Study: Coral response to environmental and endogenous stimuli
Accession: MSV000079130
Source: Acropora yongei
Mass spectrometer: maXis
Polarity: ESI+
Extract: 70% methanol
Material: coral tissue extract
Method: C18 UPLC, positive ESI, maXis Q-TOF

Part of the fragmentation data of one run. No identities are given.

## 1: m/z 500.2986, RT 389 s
peak_mz	int
106.065	75
107.069	15
111.115	17
124.075	100
124.999	23
125.081	28
136.092	17
151.161	13
153.048	13
163.034	12
167.107	14
169.123	16
175.109	15
181.027	62
184.074	16
186.039	14
204.043	45
205.049	15
247.130	14
254.991	15
260.072	47
261.077	14
267.112	13
295.112	14
311.157	16
355.174	13
416.978	13
427.261	12

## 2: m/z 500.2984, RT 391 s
peak_mz	int
106.066	91
107.073	22
124.077	100
124.996	18
125.082	16
140.075	16
159.967	16
170.960	20
178.997	21
181.025	73
185.067	18
186.037	21
203.106	19
204.042	45
205.044	25
235.167	21
254.114	17
260.068	54
261.077	20
295.148	16
312.039	19
340.855	21
361.170	16
366.195	15
375.276	16
417.238	18
425.264	16
439.258	19

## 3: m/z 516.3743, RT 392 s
peak_mz	int
104.108	80
118.122	34
132.103	100
168.017	28
184.072	64
194.784	28
203.050	63
217.051	28
220.036	70
226.946	32
245.019	39
256.072	40
268.167	41
277.234	30
283.901	28
301.074	29
307.150	29
314.046	28
345.156	29
366.031	29
377.810	39
380.251	39
385.320	28
391.021	32
395.390	30
400.873	35
459.242	29
462.960	28

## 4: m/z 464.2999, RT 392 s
peak_mz	int
108.996	9
142.027	10
155.009	9
182.190	9
198.053	9
204.044	10
235.091	9
235.174	11
252.113	11
274.890	10
276.165	9
277.105	10
292.298	100
293.299	19
294.295	9
310.316	32
311.343	11
321.207	9
351.209	9
366.839	10
367.132	9
383.139	9
390.276	14
417.141	9
446.319	15
461.236	10
462.254	8
462.301	9

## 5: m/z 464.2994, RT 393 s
peak_mz	int
107.964	15
109.104	15
130.998	16
135.119	15
142.027	16
153.058	17
155.011	24
211.013	18
230.981	14
240.965	17
247.246	18
277.148	21
282.899	14
292.301	100
293.119	17
293.302	24
310.310	39
311.318	26
324.174	14
366.907	15
367.922	14
374.144	15
379.114	19
385.222	14
390.280	14
402.229	17
426.193	14
447.307	14

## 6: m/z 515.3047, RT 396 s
peak_mz	int
122.058	100
137.057	64
185.045	57
198.899	83
226.948	81
228.080	78
242.285	84
261.112	90
265.190	55
273.084	68
280.917	61
285.089	55
291.003	72
297.098	58
357.213	77
361.188	58
374.844	59
396.838	68
410.263	55
417.286	71
420.121	70
441.704	62
444.247	57
453.180	55
469.297	81
479.243	67
511.062	55
513.298	91

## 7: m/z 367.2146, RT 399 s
peak_mz	int
107.070	66
118.077	60
121.064	50
122.096	56
123.043	54
127.074	60
129.071	54
131.083	64
135.116	52
136.113	65
142.996	50
143.091	54
145.103	68
146.096	51
148.118	55
149.030	68
153.058	50
161.091	54
182.991	50
189.151	52
199.040	50
199.133	62
204.226	63
205.063	70
216.170	100
273.167	50
314.078	56
365.175	55

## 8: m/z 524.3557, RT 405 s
peak_mz	int
104.112	11
121.097	10
123.079	10
124.043	8
151.153	10
181.085	8
184.073	100
185.078	10
202.067	7
224.112	12
249.033	9
258.131	9
281.105	8
282.137	8
297.933	8
299.122	8
323.193	9
331.242	8
334.230	11
337.177	9
341.315	9
354.286	8
402.281	8
404.712	10
405.261	8
406.267	7
465.276	8
521.313	9

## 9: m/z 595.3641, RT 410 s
peak_mz	int
109.067	78
125.023	71
208.003	54
217.160	63
257.150	55
293.221	54
303.170	54
308.988	65
357.195	58
363.227	50
371.132	72
377.249	96
390.301	58
456.925	68
459.925	60
489.242	56
490.286	58
502.207	76
505.282	59
507.174	53
507.685	100
510.271	73
531.161	68
534.832	72
537.223	72
553.287	54
585.948	85
593.411	51

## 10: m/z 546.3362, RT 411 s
peak_mz	int
104.109	46
120.963	12
135.008	12
146.980	40
184.073	46
204.049	15
207.048	12
209.012	10
214.115	10
270.323	12
276.936	10
282.107	15
283.874	13
289.136	13
291.187	16
297.943	12
341.303	21
364.860	13
372.905	11
384.149	10
403.224	12
443.267	11
461.269	32
462.255	12
487.220	15
487.278	100
488.286	31
507.130	13

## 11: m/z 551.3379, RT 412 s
peak_mz	int
133.084	29
147.054	42
159.127	42
165.051	34
184.072	100
205.091	29
208.014	33
239.149	30
250.943	31
283.040	33
288.943	31
323.143	34
332.247	31
335.177	33
347.290	39
354.867	35
354.912	33
364.985	30
366.134	33
386.943	32
413.366	32
417.267	33
429.985	32
435.300	41
461.251	34
489.317	30
491.256	40
531.358	31

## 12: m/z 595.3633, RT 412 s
peak_mz	int
129.991	100
167.041	87
167.066	63
171.085	61
184.079	82
187.142	93
192.116	59
204.037	70
219.100	92
220.939	63
221.114	63
238.940	68
253.126	82
263.059	62
269.185	61
271.312	68
322.239	83
323.143	58
366.100	84
367.163	80
411.200	89
435.267	68
441.329	58
442.915	72
442.945	73
464.928	58
535.264	62
554.079	89

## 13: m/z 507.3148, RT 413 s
peak_mz	int
109.101	96
135.006	85
146.083	63
166.093	73
175.112	79
192.160	78
203.036	77
211.097	70
214.112	71
218.173	67
218.926	73
226.041	64
235.085	71
279.167	100
298.060	62
304.912	71
318.247	78
339.223	77
349.165	63
372.176	74
374.237	73
374.791	84
442.212	67
445.336	69
448.348	62
450.267	66
473.334	77
489.327	62

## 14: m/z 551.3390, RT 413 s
peak_mz	int
150.123	86
163.113	77
184.077	87
189.995	96
194.937	70
243.101	69
277.208	86
309.141	81
342.809	83
342.868	80
349.203	73
349.277	90
351.147	89
355.141	87
375.258	67
386.478	79
403.240	66
410.845	84
413.119	81
417.211	87
417.243	100
417.300	70
419.111	69
437.292	66
463.250	94
489.239	79
508.242	79
549.367	81

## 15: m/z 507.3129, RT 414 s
peak_mz	int
95.090	74
123.125	53
191.069	53
222.121	59
235.085	53
236.960	57
275.158	55
285.140	59
294.170	53
295.037	67
309.174	57
325.240	64
337.096	57
353.148	66
364.803	57
371.164	100
375.188	53
382.209	70
388.903	70
395.814	59
401.293	54
445.256	54
448.179	70
448.272	75
469.247	81
471.253	77
504.369	59
505.358	60

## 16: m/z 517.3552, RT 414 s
peak_mz	int
104.106	100
146.979	51
163.075	30
193.072	39
205.154	36
219.097	36
253.075	40
279.186	46
290.882	51
293.126	41
315.172	61
321.150	68
321.254	41
326.134	53
334.893	33
357.233	34
363.254	43
373.317	44
415.274	34
419.180	45
432.279	33
435.197	35
436.847	44
443.297	37
447.211	41
461.331	38
473.308	54
501.329	48

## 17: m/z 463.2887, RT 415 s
peak_mz	int
111.042	19
112.110	20
139.111	18
176.125	21
195.084	19
207.137	18
222.994	23
235.131	18
249.115	19
254.093	23
279.000	20
294.316	100
297.143	16
312.330	28
320.181	23
335.177	20
341.926	26
349.013	23
359.248	24
370.887	18
370.971	17
383.156	21
387.178	21
389.178	19
397.244	18
407.202	16
407.303	17
427.838	18

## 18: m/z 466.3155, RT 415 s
peak_mz	int
98.986	2
141.096	3
149.135	3
155.012	10
239.096	2
294.316	100
295.319	17
296.319	3
312.325	39
313.328	4
313.379	2
314.334	3
374.285	4
392.292	5
393.293	3
405.292	3
448.315	6
449.319	4
463.304	4
464.305	4

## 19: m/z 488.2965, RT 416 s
peak_mz	int
120.966	17
135.003	5
136.117	6
141.148	7
146.002	7
176.992	46
177.994	6
183.063	6
195.002	12
195.064	6
209.077	5
217.089	6
237.146	6
241.976	6
286.984	5
365.302	16
366.299	11
387.326	5
427.257	16
428.253	6
430.294	5
431.312	6
443.216	5
445.269	100
445.330	7
446.274	26
447.275	5
472.328	6

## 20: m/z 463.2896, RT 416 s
peak_mz	int
98.097	2
125.002	4
155.011	6
198.054	2
294.316	100
295.317	8
312.326	26
313.324	3
392.288	11
448.314	9

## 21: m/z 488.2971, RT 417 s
peak_mz	int
99.980	6
118.915	4
120.967	13
145.998	9
176.994	81
177.992	10
195.002	15
196.013	5
216.904	5
220.909	4
237.115	5
241.125	5
292.274	5
294.309	6
323.826	5
347.300	5
349.157	6
351.955	5
365.300	8
388.220	5
421.240	5
427.264	16
428.261	5
445.269	100
446.271	27
447.276	9
447.322	4
461.236	7

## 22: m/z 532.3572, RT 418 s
peak_mz	int
104.107	20
106.111	4
135.084	5
158.964	5
206.007	6
207.977	5
208.017	5
218.985	6
233.124	5
262.020	6
266.186	5
280.031	4
290.213	4
335.118	5
363.135	6
377.268	5
382.972	4
423.219	6
429.263	6
461.249	5
473.301	100
474.306	38
474.386	5
475.308	7
487.263	5
489.493	5
497.304	6
529.368	4

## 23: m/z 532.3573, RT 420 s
peak_mz	int
104.109	57
105.115	13
118.969	13
125.096	18
138.949	12
139.050	12
146.985	23
164.995	18
169.084	16
202.062	11
209.118	14
221.143	16
237.006	15
281.132	12
309.161	15
328.189	12
387.225	12
389.272	15
429.268	16
443.267	12
454.271	14
472.308	12
473.299	100
473.399	14
474.294	27
475.306	17
491.292	13
514.367	12

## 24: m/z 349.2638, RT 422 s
peak_mz	int
93.067	3
95.082	3
107.087	2
109.065	11
109.101	3
119.084	3
122.072	3
122.100	2
123.080	20
127.080	3
133.103	3
135.114	3
149.095	2
161.135	3
165.127	3
178.135	3
179.143	100
180.148	14
187.981	3
193.158	5
207.182	2
228.974	3
233.201	3
283.154	2
293.206	9
294.213	5
307.222	6
331.268	5

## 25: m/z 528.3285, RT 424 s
peak_mz	int
106.039	14
106.066	100
107.071	15
107.968	14
123.081	15
124.075	94
125.000	23
125.080	13
181.029	20
183.067	14
185.992	13
186.033	28
199.018	17
204.040	50
227.093	13
242.927	14
244.080	12
259.931	14
260.065	24
261.073	16
303.194	14
324.895	17
345.249	12
359.232	14
393.244	13
404.764	13
457.210	14
518.699	13

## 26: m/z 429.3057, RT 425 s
peak_mz	int
95.086	59
133.102	87
158.966	73
165.099	96
167.105	100
171.119	96
180.117	96
223.106	75
230.941	100
253.066	93
255.856	62
263.062	91
272.940	61
278.897	87
299.201	89
301.063	86
303.146	55
312.901	87
321.239	70
369.204	61
370.251	77
381.237	57
386.293	93
387.222	71
407.254	59
408.412	77
413.256	98
427.196	61

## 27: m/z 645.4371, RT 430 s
peak_mz	int
104.110	35
132.101	100
178.109	23
181.083	20
184.076	17
237.119	21
238.918	20
268.158	22
284.109	21
331.236	22
350.267	16
371.163	17
371.194	26
399.234	32
401.277	20
407.287	18
417.247	16
425.171	17
430.865	15
472.780	25
475.523	20
480.793	15
486.803	16
495.177	22
556.819	21
589.374	16
590.360	18
623.044	17

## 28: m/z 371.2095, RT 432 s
peak_mz	int
93.073	11
107.085	10
117.073	13
123.083	14
125.054	12
131.085	10
152.082	12
156.913	13
161.064	11
173.098	14
174.069	14
179.064	13
179.106	12
181.059	15
185.014	16
197.049	11
198.135	11
213.133	20
214.130	12
242.931	12
245.115	100
246.119	16
247.118	10
252.060	14
254.931	10
257.119	14
278.861	11
315.158	12

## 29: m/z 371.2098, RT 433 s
peak_mz	int
107.968	16
111.042	12
111.992	11
116.070	9
117.056	9
119.088	15
121.032	13
131.076	9
143.084	11
154.129	12
157.033	12
164.084	13
176.091	11
183.062	10
185.136	10
205.055	9
221.043	11
242.135	13
245.118	100
246.119	27
259.061	12
289.225	9
324.333	19
330.237	10
331.251	18
332.922	14
345.949	12
351.080	12

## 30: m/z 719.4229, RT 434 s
peak_mz	int
151.073	6
158.967	6
164.083	12
181.080	6
184.080	20
204.044	6
213.123	6
217.084	6
218.953	6
219.112	6
229.140	7
245.115	100
246.125	16
247.122	7
259.194	9
353.205	9
355.239	6
369.192	7
369.239	6
371.185	36
371.221	58
372.181	11
372.227	22
373.208	7
387.152	7
390.232	6
617.271	8
620.405	6

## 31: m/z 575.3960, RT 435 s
peak_mz	int
98.982	66
107.970	67
146.979	87
176.067	84
182.118	87
244.899	85
288.926	75
309.927	75
333.173	91
351.218	75
380.147	91
386.212	85
389.310	100
393.312	82
393.342	84
402.239	88
402.314	70
415.238	73
429.227	76
432.305	76
435.206	78
499.363	79
512.176	100
515.379	95
530.085	88
530.836	69
545.387	75
573.453	79

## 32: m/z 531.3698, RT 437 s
peak_mz	int
107.966	58
124.081	100
145.065	74
176.974	72
227.892	81
234.126	83
261.078	65
277.175	69
290.906	69
324.222	72
329.200	58
358.246	72
367.196	79
376.319	62
377.993	57
379.903	89
389.202	58
402.139	58
425.270	69
461.310	72
471.254	76
471.358	62
473.326	64
489.217	60
489.341	68
497.807	76
524.938	60
529.306	82

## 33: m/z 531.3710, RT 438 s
peak_mz	int
157.143	45
158.964	100
221.111	39
235.141	25
255.083	35
255.122	25
269.179	24
273.148	30
286.917	25
289.214	49
329.210	33
341.003	31
342.279	45
353.210	27
365.138	30
367.194	36
374.834	21
382.214	37
405.213	30
431.274	25
457.245	27
459.299	29
467.322	22
473.294	21
497.345	37
528.344	27
529.145	25
529.406	25

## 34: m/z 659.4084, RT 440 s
peak_mz	int
107.962	13
123.939	14
135.001	18
257.086	18
261.152	13
299.136	14
304.898	13
307.217	17
327.119	14
329.208	43
330.208	14
331.228	16
353.208	100
353.919	18
354.211	55
355.215	15
375.284	19
394.876	13
421.208	19
431.840	12
432.883	14
505.303	13
508.399	14
517.372	13
521.350	13
655.898	13
657.377	15
659.408	16

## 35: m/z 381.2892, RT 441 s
peak_mz	int
95.084	23
96.092	22
97.102	18
107.085	35
109.067	19
111.043	22
111.081	19
119.085	20
123.083	80
124.090	20
124.123	18
125.062	35
127.078	18
133.102	50
135.079	19
149.136	25
168.144	18
169.102	18
179.143	100
180.146	45
181.158	20
191.146	32
204.186	18
251.211	20
294.222	20
296.890	19
307.228	19
349.271	33

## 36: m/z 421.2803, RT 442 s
peak_mz	int
96.045	14
105.072	14
109.100	14
147.041	13
166.129	11
214.167	13
214.925	15
219.138	16
231.171	12
233.130	15
245.029	12
271.092	11
313.214	11
321.242	14
325.286	12
332.196	14
351.228	13
354.218	14
363.245	24
375.288	12
377.226	13
385.270	11
388.259	11
401.306	14
403.208	13
403.279	100
404.294	39
405.236	11

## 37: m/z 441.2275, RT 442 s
peak_mz	int
95.049	47
111.043	65
148.983	49
168.110	61
178.167	50
181.082	65
190.011	55
194.063	48
197.052	48
197.093	47
216.931	64
220.939	50
221.113	61
237.146	59
240.934	46
242.934	62
277.920	57
281.098	45
285.301	46
295.139	46
296.156	46
300.904	79
315.115	51
318.093	50
351.206	60
385.242	63
402.265	50
441.226	100

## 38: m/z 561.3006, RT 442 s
peak_mz	int
109.100	11
149.093	10
175.036	10
177.048	12
195.004	100
196.003	11
197.017	11
215.010	11
269.042	14
275.144	9
293.289	12
301.139	9
309.250	18
329.210	10
335.297	11
336.373	10
346.007	10
367.319	41
368.322	22
383.264	9
399.229	10
401.089	10
403.278	12
425.260	9
435.815	13
558.364	9
559.347	9
559.412	12

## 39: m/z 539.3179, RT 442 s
peak_mz	int
97.103	8
111.119	8
121.106	8
123.043	10
135.116	8
163.151	11
177.167	8
191.179	9
193.187	9
199.107	10
207.211	10
237.122	8
266.924	9
275.272	10
277.145	10
292.897	10
293.285	12
324.106	8
367.321	100
368.326	21
370.902	8
401.256	10
402.225	8
445.373	9
456.823	9
463.144	8
494.291	8
537.255	9

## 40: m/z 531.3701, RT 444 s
peak_mz	int
132.987	69
173.077	100
185.075	77
229.124	80
262.929	89
267.200	94
304.901	69
335.227	61
351.216	92
359.251	84
365.209	91
370.127	70
401.850	75
402.261	88
414.981	70
415.269	67
435.860	67
443.325	70
445.376	88
456.236	75
473.317	80
473.363	62
488.757	67
495.238	86
499.347	73
528.324	80
529.308	81
529.341	100

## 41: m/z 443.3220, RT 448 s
peak_mz	int
132.055	73
135.010	75
152.038	95
164.923	87
214.126	65
223.068	83
260.062	63
264.905	65
271.046	87
301.136	76
303.159	71
311.280	56
315.115	75
326.306	73
354.866	54
367.201	33
371.331	100
381.392	87
382.263	54
383.260	65
401.192	73
412.322	76
427.319	62
428.439	65

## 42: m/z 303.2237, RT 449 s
peak_mz	int
91.056	30
92.060	35
93.070	37
95.086	53
105.071	43
107.087	39
108.086	37
109.101	26
117.069	32
119.086	100
121.101	67
131.085	77
133.101	57
134.103	33
135.117	70
145.100	50
147.117	89
148.116	26
149.133	40
150.132	26
159.118	69
161.135	53
171.120	41
179.107	28
183.117	56
193.122	27
205.125	35
257.183	26

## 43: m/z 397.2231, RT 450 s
peak_mz	int
113.099	41
123.079	22
129.067	27
134.059	32
135.117	33
138.063	22
143.106	25
145.062	24
149.057	23
152.070	28
153.048	25
161.096	27
186.112	25
192.997	28
196.039	24
212.235	29
227.123	24
258.924	24
271.130	100
291.224	25
292.193	23
336.242	26
341.184	47
341.300	26
356.154	28
359.195	29
377.211	26
378.193	26

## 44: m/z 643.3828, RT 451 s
peak_mz	int
132.987	7
135.001	5
215.118	6
231.102	7
232.165	6
270.107	5
288.920	5
321.196	5
325.200	5
326.219	8
338.168	6
341.178	100
341.239	5
341.304	7
342.180	24
343.215	5
343.259	6
345.153	5
349.158	7
357.259	5
359.196	12
360.199	5
380.204	5
407.210	5
496.271	6
552.413	5
640.513	6
641.604	5

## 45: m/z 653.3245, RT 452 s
peak_mz	int
176.086	21
204.041	21
223.154	20
236.078	22
243.943	21
247.102	22
269.904	26
295.154	22
302.204	20
330.168	23
339.219	20
347.194	27
347.253	26
348.208	26
435.201	22
531.332	22
532.325	27
549.341	33
550.334	28
557.317	26
561.286	22
575.313	100
576.315	43
593.337	34
594.326	24
609.367	30
610.351	32
635.331	62

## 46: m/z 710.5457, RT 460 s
peak_mz	int
55.955	10
119.091	7
135.006	7
158.959	8
164.009	10
184.073	8
200.948	7
226.957	9
291.160	7
294.894	8
317.179	9
331.228	8
355.225	100
356.229	20
378.332	41
379.240	17
379.345	27
380.231	9
380.256	8
381.148	7
381.183	7
381.244	10
381.300	7
402.266	9
432.122	8
448.908	11
653.393	7
669.196	7

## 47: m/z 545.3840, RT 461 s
peak_mz	int
113.062	76
173.080	66
189.053	60
191.110	57
193.019	59
237.033	57
239.130	88
253.110	66
289.099	85
293.147	62
298.875	78
299.216	100
303.184	81
311.888	90
345.194	65
363.174	57
377.164	76
400.882	59
401.145	57
417.186	59
425.175	78
428.876	57
451.498	93
480.788	59
487.299	69
498.504	88
500.857	69
531.349	62

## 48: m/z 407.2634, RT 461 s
peak_mz	int
111.044	49
123.076	50
123.112	16
132.990	65
135.077	40
139.108	49
144.095	42
149.098	62
163.080	47
177.127	44
179.150	72
187.153	33
220.079	60
221.193	43
224.911	47
233.197	33
279.156	31
281.169	76
293.143	47
295.151	100
330.232	38
360.187	38
363.245	32
389.173	26
402.812	18
405.304	41

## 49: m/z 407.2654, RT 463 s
peak_mz	int
102.953	16
107.089	14
132.103	17
135.008	15
135.084	15
138.993	13
139.031	13
149.127	14
168.099	15
177.132	15
197.018	13
197.129	16
206.899	17
233.142	21
234.134	14
234.195	15
235.131	17
236.928	13
237.106	14
239.176	15
251.087	15
251.131	17
281.172	56
282.178	13
295.153	100
325.142	14
351.213	16
403.135	15

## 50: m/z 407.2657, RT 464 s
peak_mz	int
104.108	35
125.023	41
131.083	48
149.023	89
157.108	36
161.134	43
172.131	43
183.121	34
195.037	31
211.013	32
219.183	51
238.113	48
249.080	34
251.186	57
257.901	31
278.153	59
278.884	39
281.173	85
281.342	31
282.181	53
295.157	100
295.708	53
296.161	37
297.147	52
329.207	41
347.242	36
349.221	58
362.283	48

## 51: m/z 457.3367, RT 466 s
peak_mz	int
134.992	72
150.130	71
153.095	67
164.086	65
167.107	60
182.109	48
184.073	55
207.102	82
222.961	46
235.131	50
237.143	48
242.924	72
259.177	87
296.197	51
297.843	43
299.108	48
313.214	100
315.129	49
331.210	49
340.234	50
343.126	51
343.196	55
354.870	56
371.266	51
396.162	61
399.412	41
423.854	48
425.478	39
